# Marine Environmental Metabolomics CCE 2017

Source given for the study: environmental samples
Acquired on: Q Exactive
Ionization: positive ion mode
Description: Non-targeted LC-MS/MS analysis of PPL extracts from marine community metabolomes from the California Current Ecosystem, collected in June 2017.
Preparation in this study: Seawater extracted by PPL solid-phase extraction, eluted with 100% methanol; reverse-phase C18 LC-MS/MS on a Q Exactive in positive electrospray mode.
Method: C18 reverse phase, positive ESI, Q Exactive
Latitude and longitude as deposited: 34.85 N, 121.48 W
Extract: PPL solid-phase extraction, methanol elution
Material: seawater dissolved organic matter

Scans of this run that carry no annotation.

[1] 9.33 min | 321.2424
m/z Intensity
93.0700 40.9
95.0858 57.2
107.0857 44.4
109.1011 49.4
119.0860 53.2
123.1171 41.2
133.1013 36.1
149.0966 38.6
173.1324 51.5
285.1853 44.7
303.1589 38.2
303.1955 46.4
303.2316 100.0
321.2418 35.7

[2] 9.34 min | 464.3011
m/z Intensity
106.0501 50.5
107.0857 58.5
109.1014 100.0
121.1013 67.9
133.1013 38.1
135.1170 82.6
147.1170 42.6
151.1120 74.3
159.1171 52.6
171.1171 50.0
173.1327 39.9
185.1328 54.5
428.2802 75.0
446.2906 46.3

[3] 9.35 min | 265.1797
m/z Intensity
133.1012 12.5
145.1013 18.4
149.0963 11.6
159.1170 20.6
163.1119 13.9
178.0990 16.8
179.1071 12.7
189.1276 22.8
191.1070 13.2
201.1640 24.5
211.1485 17.7
219.1748 57.1
229.1590 53.2
247.1695 100.0

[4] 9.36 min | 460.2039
m/z Intensity
82.0654 8.6
110.0602 11.1
138.0552 37.2
173.0964 9.2
191.0858 3.8
201.0462 2.7
203.0623 17.0
219.0574 100.0
233.1336 4.8
255.0572 3.4
312.1147 51.1
375.1517 33.0
442.1932 12.3
460.2036 51.8

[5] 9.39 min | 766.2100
m/z Intensity
362.1931 3.6
616.2705 1.5
652.2438 4.0
658.2793 4.3
694.2525 14.3
712.2224 2.0
730.2294 19.2
766.2069 100.0

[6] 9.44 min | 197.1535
m/z Intensity
81.0702 7.5
95.0857 71.5
99.0806 13.0
109.1013 3.7
123.0806 88.0
141.0912 100.0
151.1484 5.9
179.1074 3.4
197.1537 15.8

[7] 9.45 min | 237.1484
m/z Intensity
105.0701 10.2
119.0858 18.0
121.1013 15.1
131.0858 20.3
133.1014 18.2
135.1169 11.8
159.1172 89.5
161.1328 100.0
177.1277 18.9
187.1121 18.6
191.1433 24.4
205.1227 88.8
219.1384 87.4
237.1485 24.5

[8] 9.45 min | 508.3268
m/z Intensity
86.0965 3.7
104.1071 100.0
132.1021 22.5
178.1078 5.8
508.3279 71.4

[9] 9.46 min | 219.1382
m/z Intensity
135.0802 1.8
151.0755 2.7
159.1171 10.5
163.0757 2.0
172.0885 2.1
177.0913 11.1
187.1120 10.1
188.1197 3.8
189.0909 3.2
190.0991 6.6
191.1067 2.5
191.1431 5.1
204.1148 10.9
219.1384 100.0

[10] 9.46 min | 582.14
m/z Intensity
140.0686 6.8
266.7221 4.5
340.1969 4.4
439.4533 5.0
474.2063 8.8
483.7002 4.8
510.1865 25.5
546.1626 100.0
582.1416 88.4

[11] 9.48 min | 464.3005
m/z Intensity
106.0500 58.2
107.0856 51.8
109.1012 100.0
121.1012 77.7
135.1169 94.8
147.1169 46.0
151.1119 77.0
159.1170 57.2
171.1169 53.4
173.1326 42.6
185.1326 56.3
241.1951 42.9
428.2799 87.9
446.2902 64.4

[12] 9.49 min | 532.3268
m/z Intensity
97.0651 21.0
107.0858 8.5
109.1015 7.9
136.0754 8.7
140.0678 5.5
145.1008 5.4
149.0961 5.8
154.0864 31.4
327.1951 7.1
485.9983 5.6
514.3174 75.2
532.3292 100.0

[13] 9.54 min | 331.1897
m/z Intensity
107.0857 8.1
109.1012 8.2
119.0857 9.4
121.1015 8.3
123.0808 6.8
123.1171 7.1
145.1014 8.0
151.0755 12.7
159.1169 9.7
271.1691 7.7
285.1858 14.6
295.1689 7.0
313.1799 20.0
331.1889 100.0

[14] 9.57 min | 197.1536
m/z Intensity
81.0701 17.7
83.0857 20.8
95.0856 75.0
97.1013 3.6
99.0806 11.5
109.1012 7.8
113.9637 5.7
123.0805 80.6
137.1326 54.7
141.0911 100.0
151.1482 9.1
155.1432 53.5
169.1587 5.8
197.1535 22.9

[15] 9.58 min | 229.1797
m/z Intensity
81.0701 7.7
83.0858 7.4
95.0856 27.1
99.0805 4.8
113.0964 3.0
123.0805 37.2
127.1123 4.1
137.1326 38.1
139.1119 5.3
141.0911 69.2
151.1482 6.6
155.1432 100.0
169.1588 19.2
197.1538 96.1

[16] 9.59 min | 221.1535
m/z Intensity
105.0701 3.3
107.0857 3.2
119.0856 7.6
121.1013 3.8
133.1013 12.1
147.1170 4.1
151.0755 6.3
161.0966 3.5
161.1326 35.2
163.1121 3.3
175.1114 3.2
175.1483 4.6
203.1443 3.8
221.1539 100.0

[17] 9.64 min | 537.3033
m/z Intensity
81.0702 1.4
107.0855 1.7
139.0157 4.6
157.1011 1.5
303.1922 5.2
321.2024 7.1
385.2705 1.6
393.1881 5.8
429.2619 13.2
483.3659 7.0
501.3773 18.7
519.2926 54.1
519.3854 9.1
537.3025 100.0

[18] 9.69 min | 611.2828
m/z Intensity
329.1729 0.9
381.1663 0.8
421.1986 9.4
465.2255 0.8
491.2388 1.9
517.2531 1.2
531.1919 1.0
531.2725 28.7
535.2673 0.8
549.2827 17.7
551.2673 2.4
579.2603 4.5
593.2725 32.7
611.2822 100.0

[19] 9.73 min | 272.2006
m/z Intensity
132.0814 0.8
158.0964 1.0
172.1119 0.9
174.1280 21.6
197.1332 1.2
198.1278 0.7
199.1358 13.5
200.1427 1.2
214.1593 31.3
215.1672 7.2
272.2009 100.0

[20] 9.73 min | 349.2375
m/z Intensity
93.0700 26.3
119.0857 30.1
121.1012 24.8
131.0856 36.8
133.1013 26.7
145.1014 32.3
159.1169 34.8
173.1327 41.0
213.1639 28.4
215.1798 100.0
229.1953 56.8
239.1796 55.6
257.1900 89.3
349.2381 47.2

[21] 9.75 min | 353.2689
m/z Intensity
85.1013 100.0
95.0856 9.3
105.0699 10.1
119.0856 9.7
145.1012 9.0
159.1171 10.5
161.1327 14.8
173.1326 14.9
185.1326 11.6
187.1483 10.9
287.2366 18.3
299.2365 17.0
317.2474 25.8
335.2582 10.5

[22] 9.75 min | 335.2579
m/z Intensity
85.1013 100.0
95.0856 20.5
107.0855 17.5
119.0858 17.8
145.1013 18.0
159.1170 18.7
173.1329 20.6
185.1327 20.3
187.1483 17.6
287.2362 19.6
299.2368 21.2
317.2112 18.8
317.2484 26.6
335.2579 19.9

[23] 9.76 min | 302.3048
m/z Intensity
81.0701 24.7
84.0810 100.0
85.0650 22.0
88.0757 41.1
95.0492 8.9
95.0856 24.9
102.0917 6.9
106.0863 44.0
113.0599 61.0
131.0704 51.3
137.1327 6.7
138.1283 15.0
157.1013 6.3
284.2949 55.5

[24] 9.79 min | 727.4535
m/z Intensity
81.0702 1.3
98.0965 2.0
230.1918 3.9
248.2017 4.1
387.2656 1.9
659.4055 9.8
677.4166 22.9
695.4283 60.4
727.4558 100.0

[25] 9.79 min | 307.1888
m/z Intensity
93.0700 5.1
95.0857 9.7
97.0647 6.4
107.0858 6.8
109.1016 5.4
113.0964 10.4
119.0854 6.3
133.1012 5.0
155.1071 17.6
159.1176 5.2
261.1852 16.3
271.1694 4.8
289.1795 8.7
307.1883 100.0

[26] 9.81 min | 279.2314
m/z Intensity
81.0702 47.3
95.0856 82.1
107.0856 38.8
109.1014 58.7
119.0858 35.9
121.1012 36.2
123.1170 70.4
133.1013 35.0
139.1117 38.3
149.1329 43.7
231.2113 83.7
249.2211 100.0
261.2212 38.2
279.2322 73.1

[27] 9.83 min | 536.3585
m/z Intensity
86.0964 3.7
104.1071 100.0
132.1021 23.5
178.1076 5.9
536.3593 76.5

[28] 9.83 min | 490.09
m/z Intensity
76.0395 3.4
81.0700 3.6
107.0855 2.6
123.1171 2.3
124.0762 2.4
125.0599 2.4
133.1016 4.1
142.0861 3.5
161.0961 3.3
224.1163 2.3
382.1629 16.1
418.1402 71.2
454.1167 100.0
490.0930 80.8

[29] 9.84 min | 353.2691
m/z Intensity
85.1014 100.0
93.0699 14.9
95.0856 20.6
105.0700 18.6
107.0856 17.2
109.1013 48.5
119.0857 16.1
159.1169 16.9
161.1331 18.0
173.1327 19.5
185.1328 16.4
287.2363 20.7
299.2360 25.5
317.2465 30.9

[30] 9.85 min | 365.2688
m/z Intensity
95.0857 29.5
97.1013 100.0
105.0700 24.5
109.1014 33.9
119.0856 30.7
131.0857 39.7
145.1014 27.6
159.1171 22.7
161.1326 45.7
173.1326 64.5
185.1327 32.9
187.1486 21.5
311.2363 21.9
329.2475 40.0

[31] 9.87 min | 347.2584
m/z Intensity
81.0702 83.8
107.0857 75.0
109.1013 78.9
119.0858 88.9
133.1016 81.6
135.0806 74.2
145.1013 74.2
149.0965 72.7
159.1172 81.5
171.1173 85.1
173.1333 83.5
185.1327 80.4
287.1638 76.2
329.2109 100.0

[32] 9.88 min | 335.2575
m/z Intensity
95.0855 57.8
105.0701 49.7
107.0858 49.1
109.1014 63.3
119.0858 84.1
131.0859 51.2
133.1012 57.7
145.1011 55.1
159.1175 56.7
173.1324 66.2
187.1479 48.2
287.2365 100.0
299.2363 60.3
317.2474 60.6

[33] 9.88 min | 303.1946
m/z Intensity
81.0701 16.8
95.0856 19.7
107.0854 18.6
109.1014 22.3
119.0858 18.6
121.1012 17.3
133.1015 14.6
145.1012 16.4
147.1170 13.7
157.1014 14.3
175.1120 15.9
257.1898 16.7
285.1844 37.9
303.1948 100.0

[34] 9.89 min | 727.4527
m/z Intensity
98.0964 2.3
230.1922 3.3
248.2027 3.7
369.2569 3.7
387.2661 7.1
405.2772 4.1
513.3429 3.1
641.3952 6.1
659.4071 9.0
677.4189 26.8
695.4285 100.0
727.4593 80.0

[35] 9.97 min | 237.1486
m/z Intensity
81.0702 19.2
95.0857 20.3
107.0856 22.8
111.1169 40.0
119.0860 18.9
135.0805 20.7
153.0915 34.4
159.1170 18.5
172.9779 19.0
173.1327 26.5
177.1281 19.8
219.1391 38.6
219.1750 18.7
237.1485 100.0

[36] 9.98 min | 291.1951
m/z Intensity
95.0856 9.2
109.0650 9.7
109.1012 8.1
121.1018 9.7
135.0807 11.2
147.1169 7.6
151.0754 8.7
171.1169 7.6
173.1323 9.2
191.1432 100.0
231.1380 10.8
233.1534 12.5
273.1848 18.1
291.1949 56.0

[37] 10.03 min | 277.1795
m/z Intensity
95.0857 3.2
105.0699 3.1
107.0857 4.5
119.0859 3.8
121.1013 4.4
133.1015 3.4
147.0442 71.9
147.1170 4.1
159.1171 3.6
165.0549 100.0
203.1067 17.8
221.1177 50.0
259.1693 9.8
277.1795 8.9

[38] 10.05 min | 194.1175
m/z Intensity
93.0701 3.5
95.0493 7.6
107.0491 3.5
111.9685 7.0
121.0647 2.8
121.1015 5.4
129.9792 3.0
131.0856 3.0
135.0442 44.0
138.0910 3.2
149.0601 2.9
149.0964 28.2
177.0917 4.4
194.1178 100.0

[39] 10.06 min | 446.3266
m/z Intensity
98.0966 100.0
148.1124 2.7
150.1279 3.2
210.1492 27.7
228.1597 17.1
392.2953 2.1
410.3061 9.8
428.3166 35.3
446.3268 60.3

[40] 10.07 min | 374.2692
m/z Intensity
93.0700 9.4
95.0492 8.9
95.0856 6.7
97.0649 6.6
101.0598 8.4
107.0856 7.1
112.0759 7.7
121.1015 18.6
131.0857 6.8
149.0963 100.0
151.1125 7.0
177.0909 25.5
194.1178 74.9
255.2322 38.8

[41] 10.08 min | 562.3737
m/z Intensity
86.0966 4.9
104.1071 100.0
132.1021 22.4
178.1076 5.6
562.3749 74.2

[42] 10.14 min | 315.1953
m/z Intensity
107.0858 7.9
135.0806 6.7
145.1013 6.6
159.1171 9.4
171.1171 6.9
173.1325 12.1
187.1120 88.0
199.1117 8.9
213.1282 8.9
227.1418 6.7
229.1953 73.8
269.1894 11.7
297.1846 51.2
315.1948 100.0

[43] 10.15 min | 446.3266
m/z Intensity
98.0966 100.0
148.1118 2.3
150.1278 2.3
210.1493 18.2
228.1597 18.1
392.2975 2.5
410.3063 11.0
428.3171 40.6
446.3277 55.8

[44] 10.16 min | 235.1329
m/z Intensity
105.0702 5.8
107.0856 6.0
119.0858 8.8
133.1015 7.1
147.0806 7.6
147.1174 5.9
175.0757 11.9
175.1122 7.8
175.1484 7.6
179.0702 6.7
189.1271 6.5
189.1639 6.6
217.1227 100.0
235.1329 43.4

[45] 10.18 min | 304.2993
m/z Intensity
91.0543 41.0
212.2375 24.3
304.2996 100.0

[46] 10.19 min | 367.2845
m/z Intensity
85.1014 100.0
95.0857 13.0
107.0856 13.8
109.1014 13.9
119.0857 19.8
133.1013 11.6
145.1015 12.9
159.1172 11.4
173.1327 13.5
175.1486 16.6
187.1486 15.8
301.2520 26.7
313.2522 19.9
331.2632 24.8

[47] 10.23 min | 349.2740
m/z Intensity
85.1014 100.0
109.1013 18.1
119.0858 27.7
145.1014 22.9
147.0806 74.9
157.1014 15.3
159.1173 16.3
173.1328 13.8
175.1485 15.7
185.1329 13.8
187.1484 15.5
301.2523 24.0
313.2522 17.6
331.2627 20.5

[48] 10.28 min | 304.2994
m/z Intensity
80.0499 3.7
91.0544 32.7
212.2376 19.3
304.2998 100.0

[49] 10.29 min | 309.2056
m/z Intensity
85.0286 79.2
87.0442 13.6
115.0391 97.5
133.0650 13.4
133.1014 7.8
161.0962 10.1
165.0553 8.7
175.1119 36.0
193.1223 19.0
203.1068 12.6
221.1176 100.0
253.1436 19.8
291.1370 11.0
309.2084 10.8

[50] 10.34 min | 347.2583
m/z Intensity
81.0702 13.4
85.1014 100.0
119.0856 16.5
133.1012 13.6
145.1017 13.3
157.1013 19.8
171.1169 13.7
173.1327 49.3
185.1328 20.2
197.1330 13.4
199.1479 16.4
311.2355 17.5
329.2483 26.0
347.2581 30.6

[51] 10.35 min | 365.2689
m/z Intensity
81.0701 17.2
85.1014 80.4
109.1014 20.9
119.0858 24.0
131.0861 18.2
145.1015 18.2
157.1015 16.7
171.1171 23.8
173.1328 100.0
185.1323 28.2
191.1439 16.1
293.0466 22.6
329.2475 42.8
349.1117 28.1

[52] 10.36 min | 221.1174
m/z Intensity
133.1012 2.8
137.0598 11.2
161.0962 100.0
165.0547 73.1
175.1119 23.8
179.1067 58.4
193.1222 3.5
203.1067 23.4
221.1174 65.0

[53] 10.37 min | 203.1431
m/z Intensity
119.0856 2.6
143.0855 1.0
145.1011 0.8
155.0853 0.8
156.0934 0.9
157.1013 5.8
159.1170 1.1
161.0962 2.2
161.1326 2.3
170.1091 12.6
185.1326 30.2
203.1432 100.0

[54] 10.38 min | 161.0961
m/z Intensity
79.0545 1.2
91.0544 6.2
93.0701 2.8
105.0700 21.8
119.0857 9.0
119.9572 0.7
121.0649 1.2
128.0619 1.3
131.0858 3.8
133.0648 3.6
133.1014 23.5
143.0858 1.5
146.0731 7.0
161.0963 100.0

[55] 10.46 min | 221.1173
m/z Intensity
81.0701 19.2
95.0857 18.8
109.1015 8.8
119.0858 7.8
121.1012 7.7
123.1170 24.9
133.1011 9.2
137.0597 14.6
161.0964 100.0
165.0550 69.2
175.1121 22.3
179.1069 58.3
203.1066 21.4
221.1172 69.6

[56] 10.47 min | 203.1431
m/z Intensity
105.0700 2.5
111.9684 3.1
119.0855 3.7
129.9791 1.7
133.1014 3.2
145.1014 2.1
147.1169 2.3
157.1015 7.3
159.1171 1.9
161.0965 9.7
161.1328 3.0
170.1092 10.1
185.1328 25.5
203.1434 100.0

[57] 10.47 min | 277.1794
m/z Intensity
95.0855 11.7
119.0856 10.7
133.1012 15.1
147.1167 9.9
161.0964 75.8
165.0547 30.2
175.1123 21.8
179.1066 21.7
203.1068 55.9
219.1384 10.6
221.1175 53.0
235.1696 97.8
236.1729 17.8
277.1796 100.0

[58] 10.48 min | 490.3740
m/z Intensity
86.0966 3.7
104.1071 100.0
132.1021 19.7
490.3745 94.1

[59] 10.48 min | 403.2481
m/z Intensity
95.0856 70.8
105.0700 20.6
107.0857 15.1
109.1013 14.2
119.0857 18.3
133.1013 100.0
137.0963 20.3
149.0963 15.4
151.0756 19.2
161.1327 46.3
169.0863 36.1
195.1018 18.0
385.2379 14.7
403.2472 17.4

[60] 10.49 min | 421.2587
m/z Intensity
95.0856 48.2
109.1014 52.7
125.0599 22.9
137.0963 27.5
146.9819 33.1
149.0962 26.6
151.0757 45.4
169.0863 100.0
177.0911 33.6
195.1018 46.2
213.1120 44.6
321.1429 34.5
385.2380 26.6
403.2499 30.6

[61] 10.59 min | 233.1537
m/z Intensity
87.0441 3.9
93.0699 2.4
119.0857 2.6
121.0651 4.9
131.0859 2.4
133.1010 2.2
145.1016 4.2
159.1170 4.8
173.0970 2.4
173.1326 10.6
177.0909 10.8
201.1270 5.4
215.1805 4.8
233.1540 100.0

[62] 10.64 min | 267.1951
m/z Intensity
81.0701 2.9
95.0856 4.6
107.0858 2.6
109.0649 3.3
109.1013 3.4
119.0857 4.2
123.0805 8.7
133.1014 2.6
165.0913 2.2
189.1638 3.3
207.1746 100.0
221.1903 15.3
249.1853 5.3
267.1955 49.0

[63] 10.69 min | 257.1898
m/z Intensity
95.0857 17.9
105.0700 24.8
123.0806 18.8
131.0857 45.9
133.1013 46.7
135.1170 48.5
145.1014 36.1
159.1170 16.2
173.1328 100.0
187.1124 16.3
187.1485 17.0
201.1275 24.1
215.1796 26.7
257.1903 77.1

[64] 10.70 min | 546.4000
m/z Intensity
85.1013 23.8
89.0598 100.0
116.0705 21.6
121.0649 47.9
130.0500 44.5
133.0861 88.8
134.0814 56.2
144.0657 85.0
165.0909 28.4
177.1124 19.8
190.0711 65.8
291.2322 31.7
403.2339 23.6
529.3758 24.4

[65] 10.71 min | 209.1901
m/z Intensity
81.0701 3.5
83.0857 2.6
85.1014 5.7
93.0700 5.7
95.0856 13.3
97.0649 7.4
107.0857 5.1
109.1013 2.3
111.0806 47.8
113.0962 5.7
121.1013 2.6
135.1169 2.8
153.1274 2.7
209.1903 100.0

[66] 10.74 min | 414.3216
m/z Intensity
85.1014 15.0
89.0598 54.8
93.0701 12.3
107.0856 3.5
109.1014 3.8
121.0650 81.4
133.0861 28.9
147.0805 4.3
165.0912 52.0
177.1123 3.7
209.1170 13.0
271.1539 100.0
396.4219 3.8
397.2948 13.9

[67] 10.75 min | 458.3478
m/z Intensity
85.1013 14.8
89.0599 74.6
93.0699 13.3
121.0649 100.0
133.0860 69.8
135.0807 10.2
147.0806 17.2
149.0967 12.2
165.0914 59.9
177.1125 9.9
209.1173 27.6
291.2317 15.5
315.1806 95.1
441.3210 18.1

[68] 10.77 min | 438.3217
m/z Intensity
81.0702 21.5
95.0857 26.5
107.0856 25.1
121.1013 25.7
135.1169 26.2
161.1327 28.8
283.2420 31.1
318.2792 31.9
343.2641 35.0
361.2746 25.0
378.3012 35.0
402.3009 44.4
420.3114 100.0
438.3226 53.7

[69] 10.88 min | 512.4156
m/z Intensity
85.1014 16.3
87.0441 2.3
89.0598 100.0
97.1012 2.7
99.1172 2.6
117.0911 7.9
133.0861 64.0
177.1126 18.3
239.1478 2.3
257.2476 6.8
301.2746 3.0
327.2007 10.1
447.3496 5.4
495.3900 14.2

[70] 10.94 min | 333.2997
m/z Intensity
83.0856 2.2
85.1014 46.3
89.0598 100.0
104.9681 2.8
107.0706 7.4
122.9787 2.3
133.0861 18.0
151.0967 61.0

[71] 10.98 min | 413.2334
m/z Intensity
81.0702 1.3
95.0856 1.4
109.1016 1.2
129.9698 1.3
147.1168 1.1
188.9832 13.7
242.0951 30.5
301.1078 53.0
304.9472 1.1
413.2336 100.0

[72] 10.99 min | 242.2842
m/z Intensity
85.1013 12.9
127.9597 1.4
242.2846 100.0

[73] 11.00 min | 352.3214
m/z Intensity
81.0702 63.5
83.0857 21.8
93.0701 9.6
95.0857 65.7
97.1013 13.7
107.0856 9.5
109.1014 42.9
121.1014 13.9
123.1170 24.0
135.1172 11.9
137.1326 13.5
317.2840 16.9
335.2947 100.0
352.3221 24.1

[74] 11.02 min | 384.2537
m/z Intensity
92.0527 2.2
132.0811 11.3
176.0710 2.0
208.1125 2.5
209.1203 18.7
210.1280 41.4
254.1176 52.5
366.2432 100.0
384.2548 8.6

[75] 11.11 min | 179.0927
m/z Intensity
95.0605 22.2
96.0557 3.4
110.0714 3.5
120.0559 7.1
137.0824 100.0
138.0665 2.6
161.0600 7.9
161.0825 2.5
179.0933 16.9

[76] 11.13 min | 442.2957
m/z Intensity
91.0545 12.1
119.0857 61.1
152.0706 6.9
164.0707 28.9
194.0816 20.0
254.1190 3.5
276.1957 100.0
306.2055 2.2
366.2447 4.5
424.2854 30.7
442.2962 32.2

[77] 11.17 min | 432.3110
m/z Intensity
95.0494 8.9
98.0966 11.2
109.1014 14.6
119.0858 7.3
121.1014 11.4
133.1013 9.1
135.1170 7.7
147.0806 10.7
149.1328 8.0
179.1436 10.7
192.1386 9.4
396.2905 18.8
414.3012 100.0
432.3116 72.9

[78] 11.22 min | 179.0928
m/z Intensity
95.0605 28.7
96.0559 3.4
110.0716 3.4
120.0558 7.2
137.0824 100.0
161.0600 2.8
161.0820 3.2
179.0931 15.5

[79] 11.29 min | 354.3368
m/z Intensity
81.0701 85.4
83.0857 92.1
95.0856 99.6
97.1012 100.0
107.0855 30.0
109.1012 65.8
111.1168 53.9
121.1011 38.9
123.1168 38.9
133.1013 29.1
135.1172 29.2
175.1483 25.9
301.2895 33.8
319.2995 70.5

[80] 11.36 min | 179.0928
m/z Intensity
95.0605 26.2
96.0556 3.8
97.0397 2.2
110.0711 3.0
120.0558 6.5
137.0824 100.0
138.0665 2.6
161.0823 2.6
179.0931 17.2

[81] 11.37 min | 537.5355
m/z Intensity
281.2950 30.2
282.2790 100.0
299.3055 20.6
537.5349 6.6

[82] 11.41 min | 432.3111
m/z Intensity
95.0492 11.5
107.0857 13.1
109.1013 25.0
119.0856 18.9
121.1014 16.0
133.1012 13.1
147.0803 14.6
149.0963 12.0
149.1329 18.8
151.1122 15.5
179.1434 12.9
396.2902 26.2
414.3014 100.0
432.3116 60.0

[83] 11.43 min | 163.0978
m/z Intensity
79.0296 2.3
81.0449 44.4
82.0528 35.5
95.0605 10.1
97.0763 4.1
98.0714 6.9
120.0557 4.3
122.0714 100.0
123.0791 33.4
136.0871 33.3
140.0820 26.5
163.0981 87.1

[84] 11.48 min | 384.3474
m/z Intensity
81.0702 23.9
83.0857 32.7
95.0857 24.5
97.1013 34.9
100.0759 11.2
109.1015 14.5
111.0805 11.1
111.1170 14.6
121.1014 12.1
135.1171 23.6
149.1328 13.0
303.3039 22.7
321.3156 32.4
338.3422 100.0

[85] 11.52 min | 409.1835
m/z Intensity
89.0422 3.8
116.0530 70.3
172.1156 100.0
204.0880 22.2

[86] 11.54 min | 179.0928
m/z Intensity
95.0605 23.4
96.0557 3.3
110.0714 2.9
120.0558 7.1
137.0824 100.0
138.0662 2.8
161.0827 3.1
179.0930 18.1

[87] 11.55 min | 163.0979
m/z Intensity
79.0293 4.7
81.0450 37.5
82.0528 33.4
95.0605 10.3
97.0763 5.9
98.0714 7.3
121.0762 3.1
122.0715 100.0
123.0793 31.8
136.0872 26.1
140.0821 22.0
163.0981 75.9

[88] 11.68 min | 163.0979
m/z Intensity
79.0294 4.1
81.0450 46.5
82.0528 36.0
95.0605 12.3
97.0761 6.5
98.0714 8.1
120.0556 2.5
121.0763 3.1
122.0715 100.0
123.0792 31.0
136.0872 29.3
140.0820 30.2
163.0981 87.0

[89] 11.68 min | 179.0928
m/z Intensity
95.0605 24.3
96.0557 4.4
110.0715 3.6
120.0557 6.8
137.0824 100.0
138.0664 3.4
161.0827 2.5
179.0931 17.3

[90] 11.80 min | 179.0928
m/z Intensity
95.0605 21.4
96.0557 4.3
110.0714 3.2
120.0557 6.6
137.0824 100.0
138.0663 2.3
161.0825 3.1
179.0930 14.9

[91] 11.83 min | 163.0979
m/z Intensity
79.0293 3.3
81.0449 34.7
82.0528 30.7
95.0604 10.6
97.0761 6.8
98.0713 7.5
99.0552 2.2
120.0557 2.5
121.0763 3.2
122.0714 100.0
123.0792 28.6
136.0871 35.1
140.0820 21.9
163.0980 83.3
